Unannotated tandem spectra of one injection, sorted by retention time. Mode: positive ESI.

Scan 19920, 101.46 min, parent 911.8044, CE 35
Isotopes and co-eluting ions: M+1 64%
strong (>30%): 679.746 691.689 680.732 692.770
medium (5-30%): 625.502 373.272 626.495 439.529 642.808 371.278
weak (<5%): 374.333 894.505 653.956

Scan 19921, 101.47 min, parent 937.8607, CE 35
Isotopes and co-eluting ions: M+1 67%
strong (>30%): 417.199 431.095
medium (5-30%): 418.246 432.094 685.544 686.649 458.283 435.674 433.346 459.090 667.458 429.000 902.717 415.358 653.491
weak (<5%): 448.874 810.932 874.903

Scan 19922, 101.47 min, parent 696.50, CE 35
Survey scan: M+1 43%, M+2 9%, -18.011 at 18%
strong (>30%): 629.586 611.537 661.505 643.538 625.566 678.760 275.247
medium (5-30%): 679.488 677.814 531.391 561.682 646.472 351.335 543.545 664.300 545.372 277.191 628.415 647.393 608.431 295.163 607.581

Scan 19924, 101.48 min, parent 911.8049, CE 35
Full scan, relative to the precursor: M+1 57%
strong (>30%): 679.714 691.738
medium (5-30%): 625.431 893.520 373.400
weak (<5%): 691.067

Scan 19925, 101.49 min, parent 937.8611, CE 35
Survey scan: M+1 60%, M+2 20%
strong (>30%): 417.298 435.141 431.332
medium (5-30%): 643.215 919.926 901.706 347.097 685.211 741.305 870.407 588.674 667.708 727.402 757.687 664.930 415.161 903.441 891.808 905.073 533.986
weak (<5%): 922.105 828.734

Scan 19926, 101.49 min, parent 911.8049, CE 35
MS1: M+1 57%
strong (>30%): 679.738 691.683 680.774 692.683
medium (5-30%): 625.494 373.317 626.509 439.442

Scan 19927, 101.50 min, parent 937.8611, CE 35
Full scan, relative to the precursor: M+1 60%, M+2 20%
strong (>30%): 417.157 431.087
medium (5-30%): 669.096 415.193 432.077 417.910 920.462 418.513 610.467 685.497 608.762 686.316 433.324 833.522 881.798 438.174 436.359 371.036 615.315 687.056 667.677
weak (<5%): 429.365

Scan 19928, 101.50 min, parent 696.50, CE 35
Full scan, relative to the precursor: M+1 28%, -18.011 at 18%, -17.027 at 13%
strong (>30%): 643.539 629.585 628.648 611.606 679.268 678.448 661.125 664.342 625.522 275.193
medium (5-30%): 277.248 680.172 351.222 677.402 665.401 610.397 529.726 293.318 509.567 349.373 569.498 533.290

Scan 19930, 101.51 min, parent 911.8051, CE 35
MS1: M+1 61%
strong (>30%): 679.698 691.641 680.792 692.764
medium (5-30%): 625.556 373.214 626.631 439.290
weak (<5%): 374.394 653.595

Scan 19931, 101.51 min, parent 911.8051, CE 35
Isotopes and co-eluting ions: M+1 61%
strong (>30%): 680.705 681.709 692.765 693.796 692.080
medium (5-30%): 679.667 626.461 627.590 373.224 720.901
weak (<5%): 645.205 374.281

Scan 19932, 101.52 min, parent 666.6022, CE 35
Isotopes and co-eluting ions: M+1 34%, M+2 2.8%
strong (>30%): 649.712 648.734
medium (5-30%): 389.327 636.492 499.543 605.684 403.370 415.238 406.781 593.319 607.206 473.491 387.347 639.538 650.720 467.375 608.721 385.358 283.147 371.122 416.332 621.361

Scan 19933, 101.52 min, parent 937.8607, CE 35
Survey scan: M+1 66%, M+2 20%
strong (>30%): 417.245 418.296 432.183 686.599 431.025 707.896 433.253 921.588 419.419
medium (5-30%): 685.680 865.579 719.719 635.577 437.112 653.679 458.449 700.972 847.399 687.512 589.602 701.732 435.037

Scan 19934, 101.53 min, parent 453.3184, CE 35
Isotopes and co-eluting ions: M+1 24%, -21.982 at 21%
strong (>30%): 421.271 434.445 435.392
medium (5-30%): 369.108 436.348 239.136 299.259 422.113 402.232 416.376
weak (<5%): 218.830 409.477 179.097 354.161

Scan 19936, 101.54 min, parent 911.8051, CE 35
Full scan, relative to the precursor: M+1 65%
strong (>30%): 680.732 692.773 681.784 693.801 691.969
medium (5-30%): 679.743 373.074 625.641 626.626 374.278 655.072 439.397
weak (<5%): 441.416 375.281

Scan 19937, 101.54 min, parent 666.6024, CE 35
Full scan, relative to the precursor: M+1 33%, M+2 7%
strong (>30%): 649.613 648.644
medium (5-30%): 651.250 567.462 575.461 631.569 477.575 590.534 389.367 352.954 469.256 331.135 609.772 632.841 341.365 595.173 427.250 337.074 621.597 407.054 415.430 607.539

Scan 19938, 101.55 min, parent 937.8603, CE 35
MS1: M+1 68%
strong (>30%): 418.194 417.054 432.036
medium (5-30%): 430.972 433.147 686.752 707.611 719.800 419.209 687.740 921.336 653.438 865.765 685.656 663.469 922.075 635.519 450.012 729.500 591.708 923.085 911.298

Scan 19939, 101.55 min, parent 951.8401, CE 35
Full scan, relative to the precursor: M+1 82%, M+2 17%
strong (>30%): 935.906
medium (5-30%): 431.170 697.599 701.611 449.082 933.564 627.538 626.507
weak (<5%): 625.606

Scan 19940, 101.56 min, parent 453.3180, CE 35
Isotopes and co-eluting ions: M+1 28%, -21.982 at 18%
strong (>30%): 421.280 422.360 434.341
medium (5-30%): 435.369 298.322 287.190 239.023
weak (<5%): 407.707 379.671 180.923 351.357 409.173

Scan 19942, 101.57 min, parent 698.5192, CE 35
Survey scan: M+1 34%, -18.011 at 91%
strong (>30%): 645.546 681.372
medium (5-30%): 680.237 662.929 547.280 505.359 543.559 477.387 663.642 333.285 441.473 627.713 423.499 509.339 625.643 418.366 539.318 526.445 594.827 488.155 631.576 563.711

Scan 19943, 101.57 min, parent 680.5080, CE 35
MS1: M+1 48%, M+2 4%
strong (>30%): 662.529 595.832 661.439 568.634 409.146
medium (5-30%): 349.034 618.595 410.357 649.634 609.748 521.646 645.352 631.575 604.090 561.459 489.527 627.767 459.475 331.355 336.693 644.388 527.414

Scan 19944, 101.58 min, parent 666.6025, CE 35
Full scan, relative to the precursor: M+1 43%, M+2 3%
strong (>30%): 649.625
medium (5-30%): 648.817 431.327 643.227 407.038 594.769 583.672 425.119 335.235 423.414 554.670 621.317 610.066 283.151 514.549 578.120 415.857 389.132 439.330 631.426 433.696 371.263

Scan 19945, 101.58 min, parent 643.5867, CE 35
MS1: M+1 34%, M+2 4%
strong (>30%): 335.349 626.233 377.202 620.395 552.589
medium (5-30%): 492.491 339.375 407.466 343.104 558.686 508.377 608.593 543.637

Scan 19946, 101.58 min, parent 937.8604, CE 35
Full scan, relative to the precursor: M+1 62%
strong (>30%): 418.142 417.172 431.164 432.180 419.168 435.409 922.002
medium (5-30%): 921.239 707.786 433.189 474.205 687.686 884.010 851.807 653.537 847.801 505.078 877.590 799.644 670.853 450.185 329.202

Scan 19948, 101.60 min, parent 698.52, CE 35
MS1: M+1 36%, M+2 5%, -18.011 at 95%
strong (>30%): 645.387 679.605 681.645 680.631 627.575 545.457 351.252 505.321 630.531
medium (5-30%): 663.608 631.603 295.181 563.412 333.385 598.493 430.439 609.549 671.787 530.429 445.372 369.108 626.594

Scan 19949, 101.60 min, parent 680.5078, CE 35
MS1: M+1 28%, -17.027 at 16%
strong (>30%): 662.593 661.900 409.416 649.460 644.591
medium (5-30%): 630.943 663.723 552.438 627.635 635.885 613.564 551.474 479.200 505.282 410.467 470.458 645.525 529.550 301.364 646.406 610.579 567.554

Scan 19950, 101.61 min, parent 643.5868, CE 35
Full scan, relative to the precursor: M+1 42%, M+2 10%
strong (>30%): 626.469
medium (5-30%): 627.556 283.288 595.303 455.310 625.817 352.157 533.432 492.400 552.712 476.677 559.201 574.350 576.360 582.537
weak (<5%): 488.499 570.708 553.679 464.650 463.462 353.070

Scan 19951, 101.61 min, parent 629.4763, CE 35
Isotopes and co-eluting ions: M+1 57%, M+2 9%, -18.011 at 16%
strong (>30%): 611.573
medium (5-30%): 610.523 515.610 519.626 497.279 555.826 353.315 501.568 529.597 517.309
weak (<5%): 537.747 528.862 514.853 593.550

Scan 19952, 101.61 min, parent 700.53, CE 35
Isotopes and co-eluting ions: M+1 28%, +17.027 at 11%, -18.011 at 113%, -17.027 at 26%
strong (>30%): 681.659 682.649 587.541 575.433 683.712
medium (5-30%): 647.569 633.325 547.479 573.432 211.134 407.478 335.256 546.498 405.308 645.628 559.654 617.362 601.658 331.315 627.289 488.223 369.252

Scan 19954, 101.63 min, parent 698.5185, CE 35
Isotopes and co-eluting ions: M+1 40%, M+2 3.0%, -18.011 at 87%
strong (>30%): 680.471 630.409 679.506 645.610 644.939 681.468 627.642 441.214 631.573 385.461 663.441 612.333 613.208 648.396 545.378 562.600
medium (5-30%): 662.428 563.465 505.170 368.962 531.654 649.378

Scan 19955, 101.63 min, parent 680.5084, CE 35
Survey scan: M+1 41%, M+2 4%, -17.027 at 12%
strong (>30%): 662.473 649.239 644.307 661.711 645.576 309.358 423.188
medium (5-30%): 627.946 409.462 561.359 627.076 518.497 421.316 353.039 626.365 634.162 551.525 549.485 631.293 623.484 664.840 658.678

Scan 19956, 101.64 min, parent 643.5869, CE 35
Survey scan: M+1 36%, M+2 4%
strong (>30%): 626.535
medium (5-30%): 608.469 627.377 571.647 521.362 417.257 556.797 601.399 532.453 587.814 283.048 577.507 522.881 462.890 490.512 595.827 277.046 325.300 572.839 437.897
weak (<5%): 617.446 570.299

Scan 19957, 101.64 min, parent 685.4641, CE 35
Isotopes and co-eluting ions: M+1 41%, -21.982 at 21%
strong (>30%): 391.453 335.355 669.604 574.908 390.786 477.186 599.660 600.696
medium (5-30%): 485.455 573.902 353.336 547.619 443.460 668.603 575.983 558.764 522.538 262.074 446.470 549.386 587.428 392.325

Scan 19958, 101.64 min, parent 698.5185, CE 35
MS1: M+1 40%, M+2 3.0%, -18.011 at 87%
strong (>30%): 647.453 683.552 651.575 615.591 682.656 628.326 581.400 405.328 403.490 617.814 409.337 347.241 645.434 629.659 461.411 664.966 361.293 587.620
medium (5-30%): 653.338 491.508 531.657 310.302

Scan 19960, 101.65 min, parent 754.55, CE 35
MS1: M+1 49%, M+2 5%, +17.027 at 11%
strong (>30%): 737.457 353.176 471.333 736.426 351.351 619.921 489.355 297.297
medium (5-30%): 609.571 719.692 283.298 720.737 576.522 350.745 495.364 711.248 643.934 614.937 738.451 470.463 500.280 636.650

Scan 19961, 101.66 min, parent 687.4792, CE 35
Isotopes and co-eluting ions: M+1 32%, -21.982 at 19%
strong (>30%): 335.376 669.543 391.323
medium (5-30%): 668.498 390.666 600.475 375.315 588.539 599.484 587.584 317.221 670.462 617.491 559.462 336.342 389.447 598.391 349.261 575.308 337.346 616.422 557.472

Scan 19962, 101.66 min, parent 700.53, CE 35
strong (>30%): 647.521 681.579 682.949 585.663 589.333 387.370 683.712 547.475 587.776 601.758
medium (5-30%): 575.540 563.925 559.460 665.375 427.346 631.813 619.553 373.437 307.915 463.229 682.237 351.334

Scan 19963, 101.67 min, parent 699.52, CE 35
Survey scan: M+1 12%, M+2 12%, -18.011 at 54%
strong (>30%): 681.528 680.655 646.642 631.550 628.569
medium (5-30%): 663.748 645.905 649.748 645.038 330.392 664.542 632.625 563.254 611.351 599.529 442.347 351.420 545.475 627.621 529.588 337.374 515.592

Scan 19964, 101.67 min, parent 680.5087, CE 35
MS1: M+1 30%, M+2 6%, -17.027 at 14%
strong (>30%): 430.436 629.743 665.011 615.766 387.369 596.185 494.555 369.299 597.405 577.159 633.334
medium (5-30%): 663.992 415.117 618.557 418.224 333.316 599.589 571.758 284.261 331.296 532.016 344.871

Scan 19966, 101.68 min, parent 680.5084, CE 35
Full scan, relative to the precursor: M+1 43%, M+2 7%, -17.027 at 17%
strong (>30%): 664.480 254.846 430.408 647.429 325.071 665.138 389.198
medium (5-30%): 624.206 387.303 412.773 629.256 665.866 331.308 646.774 597.355 597.961 636.506 610.182 638.441 651.728 626.241 639.282

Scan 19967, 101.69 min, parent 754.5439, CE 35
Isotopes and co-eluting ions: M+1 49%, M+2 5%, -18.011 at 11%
strong (>30%): 349.335 410.342 736.364 627.588 604.479 687.620 483.573 709.794 722.026 266.783 351.242 704.928 719.436 751.826 505.470 414.912 335.275
medium (5-30%): 673.616 609.440 737.442 701.375 277.237

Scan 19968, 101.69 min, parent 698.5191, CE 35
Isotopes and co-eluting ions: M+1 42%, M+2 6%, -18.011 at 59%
strong (>30%): 681.457 646.658 646.005 664.321 613.651
medium (5-30%): 680.368 614.543 531.558 663.086 599.159 650.105 555.409 464.495 627.434 546.367 595.947 632.581 514.696 347.207 405.363 492.028 479.465

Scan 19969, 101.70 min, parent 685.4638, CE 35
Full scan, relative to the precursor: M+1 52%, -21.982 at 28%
strong (>30%): 587.506 667.619 389.396 333.327 599.515 627.631 666.485
medium (5-30%): 571.427 373.435 375.293 603.491 407.367 573.597 615.713 334.355 351.422 628.819 597.543 545.541 317.160 429.143 668.619

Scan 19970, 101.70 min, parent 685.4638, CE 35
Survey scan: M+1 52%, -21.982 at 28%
strong (>30%): 335.288 391.304 669.588 668.867
medium (5-30%): 587.752 390.372 600.588 375.435 670.686 334.299 599.450 588.642 389.406 557.529 546.354 317.187 477.164 629.695 627.677 333.231 650.631 575.543

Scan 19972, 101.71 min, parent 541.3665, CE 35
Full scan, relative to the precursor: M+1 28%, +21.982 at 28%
strong (>30%): 411.286 523.438
medium (5-30%): 522.735 524.251 509.237
weak (<5%): 327.238

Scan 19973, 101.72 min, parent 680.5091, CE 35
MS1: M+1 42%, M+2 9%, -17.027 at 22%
strong (>30%): 664.479 597.512 665.217 373.347 629.605 430.672 663.863
medium (5-30%): 647.067 284.073 604.748 625.569 569.583 633.791 414.052 527.349 379.036 387.207 333.345 331.175 637.989 389.307 640.039

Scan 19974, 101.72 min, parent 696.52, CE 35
strong (>30%): 629.456 611.635 643.374 628.494
medium (5-30%): 610.729 664.400 647.385 678.460 529.524 625.378 679.360 660.647 646.301 385.362 593.403 545.451 677.332 633.704 627.676 547.639 515.426 661.529

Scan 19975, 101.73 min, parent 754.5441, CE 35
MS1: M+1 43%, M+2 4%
strong (>30%): 736.189 686.713 737.212 718.698 687.739
medium (5-30%): 615.414 370.765 744.666 476.426 432.030 711.780 716.396 603.456 335.273 257.128 705.593 395.266 355.427 565.493 512.492 471.337 701.300

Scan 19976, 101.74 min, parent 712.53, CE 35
strong (>30%): 645.582 627.519 563.531 599.411 519.337 295.050 527.434
medium (5-30%): 545.250 351.281 505.560 626.805 439.449 487.858 277.201 227.172 559.288 561.478 694.588 659.529 220.779 255.256 369.437

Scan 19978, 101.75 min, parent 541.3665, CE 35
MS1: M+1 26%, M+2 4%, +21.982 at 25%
strong (>30%): 411.434 523.359
medium (5-30%): 509.366 524.257

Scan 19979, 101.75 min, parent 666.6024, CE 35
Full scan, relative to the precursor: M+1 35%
strong (>30%): 648.790 648.050 565.176 617.456 603.255 632.243 502.440 630.895 652.424 620.345 642.829 452.269 580.702 518.548
medium (5-30%): 371.249 564.554 649.573 482.718 496.719 594.771 493.444 590.369

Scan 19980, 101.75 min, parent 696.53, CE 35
strong (>30%): 629.501 611.566
medium (5-30%): 678.556 628.532 610.465 529.543 646.385 647.472 664.408 677.753 531.548 643.266 665.385 661.471 515.620 530.543 660.564 543.330 441.410 335.298 367.435 607.425

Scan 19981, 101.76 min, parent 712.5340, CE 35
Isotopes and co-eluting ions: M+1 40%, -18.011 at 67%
strong (>30%): 645.357 627.512 545.533
medium (5-30%): 663.497 351.280 694.525 563.346 531.431 505.521 693.547 626.876 662.488 353.425 529.424 522.966 527.544 491.437 293.252 609.400 369.334 277.130 547.460

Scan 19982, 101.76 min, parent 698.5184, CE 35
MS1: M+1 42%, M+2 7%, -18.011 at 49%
strong (>30%): 681.567 645.587 680.586 631.547 646.583 663.265
medium (5-30%): 682.502 627.456 613.547 545.498 386.093 650.375 335.323 649.567 653.424 628.536 532.427 447.483 643.638 531.408 625.849 574.707

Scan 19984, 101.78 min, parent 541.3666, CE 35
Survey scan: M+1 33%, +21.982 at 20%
strong (>30%): 411.391 523.327
medium (5-30%): 524.300 509.318

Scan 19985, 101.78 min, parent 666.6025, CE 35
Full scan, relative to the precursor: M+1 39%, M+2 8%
strong (>30%): 648.543 630.551
medium (5-30%): 611.219 635.322 649.593 606.383 617.126 562.416 638.343 554.560 336.288 404.260 283.329 513.413 553.441 581.737 415.495 494.085 610.387 484.498 496.696 529.837

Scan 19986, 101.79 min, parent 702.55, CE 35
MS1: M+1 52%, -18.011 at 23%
strong (>30%): 575.433 685.560 576.436 351.258
medium (5-30%): 683.346 603.565 335.385 423.416 589.476 367.332 684.672 391.444 684.057 617.429 647.695 571.335 645.706 349.243 572.228 561.552 407.490 559.490

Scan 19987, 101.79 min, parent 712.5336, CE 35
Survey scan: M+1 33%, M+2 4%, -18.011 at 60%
strong (>30%): 645.383 627.536 545.434 663.479
medium (5-30%): 563.530 351.289 505.444 531.350 694.173 547.572 630.526 626.801 662.398 491.361 277.087 523.235 435.522 609.580 677.012 694.799 431.482 695.522

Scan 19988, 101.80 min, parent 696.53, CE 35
strong (>30%): 629.543 611.626
medium (5-30%): 529.528 661.360 678.471 643.522 628.484 515.485 647.528 625.500 351.412 646.741 530.528 547.503 610.447 642.672 677.729 275.159 545.469 679.443 660.655 665.395

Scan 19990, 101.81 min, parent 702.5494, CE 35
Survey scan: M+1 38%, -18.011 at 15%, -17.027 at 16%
strong (>30%): 575.517 685.535 603.625 571.429 684.499 367.375 591.375 683.616 616.815 351.316 588.889 576.634 407.410 391.377 589.636
medium (5-30%): 617.690 373.440 531.556 423.374 645.725 673.634 503.348

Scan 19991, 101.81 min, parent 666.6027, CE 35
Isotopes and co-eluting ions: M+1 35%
strong (>30%): 648.661 630.529 649.587 647.979 635.614
medium (5-30%): 534.523 563.754 617.487 498.475 599.622 495.392 620.337 631.374 201.926 459.409 261.161 504.744 396.308 230.751 528.643 295.861 305.876

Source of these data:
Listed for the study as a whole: food metagenome, blank sample
Mass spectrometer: LTQ-FT (Thermo Fisher Scientific)
This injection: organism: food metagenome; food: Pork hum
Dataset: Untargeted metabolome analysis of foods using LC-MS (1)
